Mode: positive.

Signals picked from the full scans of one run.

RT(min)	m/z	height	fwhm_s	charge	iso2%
16.68	393.280	3.1e2	4	-	-
16.79	536.134	1.2e2	6	-	-
16.96	957.484	1.9e2	4	-	-
16.99	266.167	2.0e2	4	-	-
17.00	675.628	4.1e3	3	1	13
17.00	338.285	2.7e3	2	-	-
17.00	338.858	1.7e3	3	-	-
17.00	338.756	1.5e3	3	-	-
17.00	340.362	1.1e3	2	-	-
17.00	340.014	8.7e2	3	-	-
17.00	321.300	7.3e2	5	1	-
17.00	340.766	6.6e2	3	-	-
17.00	339.121	6.3e2	2	-	-
17.00	406.306	5.6e2	4	1	-
17.00	339.869	5.5e2	4	-	-
17.00	339.639	3.9e2	3	-	-
17.00	341.285	3.6e2	3	-	-
17.00	341.143	3.1e2	3	-	-
17.00	340.911	3.1e2	3	-	-
17.00	340.151	2.7e2	3	-	-
17.00	340.256	2.1e2	2	-	-
17.00	339.780	1.9e2	4	-	-
17.00	697.608	1.7e2	4	1	-
17.00	339.498	1.6e2	4	-	-
17.00	341.519	1.3e2	2	-	-
17.00	303.295	1.0e2	4	-	-
17.01	250.169	4.1e2	5	-	-
17.01	954.533	2.2e2	5	1	-
17.01	360.311	1.7e2	5	-	-
17.02	959.493	1.1e3	7	1	21
17.02	312.314	4.9e2	4	1	-
17.04	933.442	1.2e2	4	1	-
17.07	954.548	1.2e2	6	-	-
17.09	441.275	2.8e2	14	-	-
17.10	685.388	1.4e2	7	1	-
17.11	419.295	1.6e2	15	-	-
17.17	684.160	1.1e2	5	-	-
17.19	684.152	1.1e2	6	-	-
17.31	621.392	5.4e2	15	1	10
17.43	797.459	4.0e3	3	1	15
17.43	904.447	9.7e1	4	-	-
17.44	792.502	6.3e2	3	-	-
17.44	771.408	4.3e2	3	1	-
17.44	821.479	3.8e2	10	1	-
17.44	731.385	2.8e2	3	1	-
17.44	865.435	2.6e2	3	-	-
17.44	691.355	2.3e2	4	1	-
17.44	613.444	1.8e2	3	-	-
17.44	1021.560	1.5e2	6	-	-
17.44	753.350	1.4e2	4	-	-
17.44	794.511	9.5e1	4	-	-
17.60	467.075	5.9e2	3	1	31
17.61	144.983	2.8e2	5	1	-
17.61	265.955	9.8e1	9	-	-
17.67	498.874	1.3e2	13	-	-
17.68	430.893	2.4e2	8	-	-
17.68	702.815	1.6e2	11	1	-
17.68	634.833	1.5e2	11	-	-
17.68	362.911	1.4e2	12	-	-
17.69	770.794	1.5e2	10	-	-
17.69	838.777	1.3e2	9	-	-
17.71	226.947	3.2e2	13	-	-
17.72	906.763	1.1e2	7	-	-
17.72	566.851	1.5e2	11	-	-
17.75	265.954	1.0e2	5	-	-
17.76	265.957	1.1e2	8	-	-
17.80	146.982	2.0e2	5	-	-
17.80	103.963	1.1e2	6	-	-
17.81	486.792	9.0e2	2	-	-
17.81	491.786	5.7e2	2	-	-
17.81	527.811	4.4e2	4	-	-
17.81	517.746	2.5e2	2	-	-
17.82	490.787	8.9e2	2	-	-
17.82	149.956	2.9e2	2	-	-
17.82	302.885	1.6e2	3	-	-
17.82	151.952	1.5e2	2	-	-
17.83	341.909	2.4e2	4	-	-
17.83	300.885	2.3e2	2	-	-
17.83	445.779	1.7e2	3	-	-
17.83	115.969	1.0e2	3	-	-
17.83	223.985	2.2e2	4	1	-
17.83	243.879	1.3e2	3	-	-
17.83	270.882	1.3e2	4	-	-
17.88	241.878	5.0e2	6	-	-
17.88	213.886	9.5e1	7	-	-
17.89	282.901	1.3e2	4	-	-
17.89	131.934	9.3e1	4	-	-
17.95	158.961	4.6e2	18	-	-
17.95	154.991	2.1e2	14	-	-
17.95	128.956	2.0e2	16	-	-
17.95	258.878	1.6e2	8	-	-
17.96	130.970	2.9e2	21	-	-
17.97	111.982	1.2e2	18	-	-
17.98	110.023	2.1e2	16	-	-
18.05	113.965	5.8e2	33	1	-
18.08	258.879	1.3e2	14	-	-
18.20	141.958	6.2e2	52	-	-
18.20	246.858	1.1e2	12	-	-
18.22	246.860	1.2e2	10	-	-
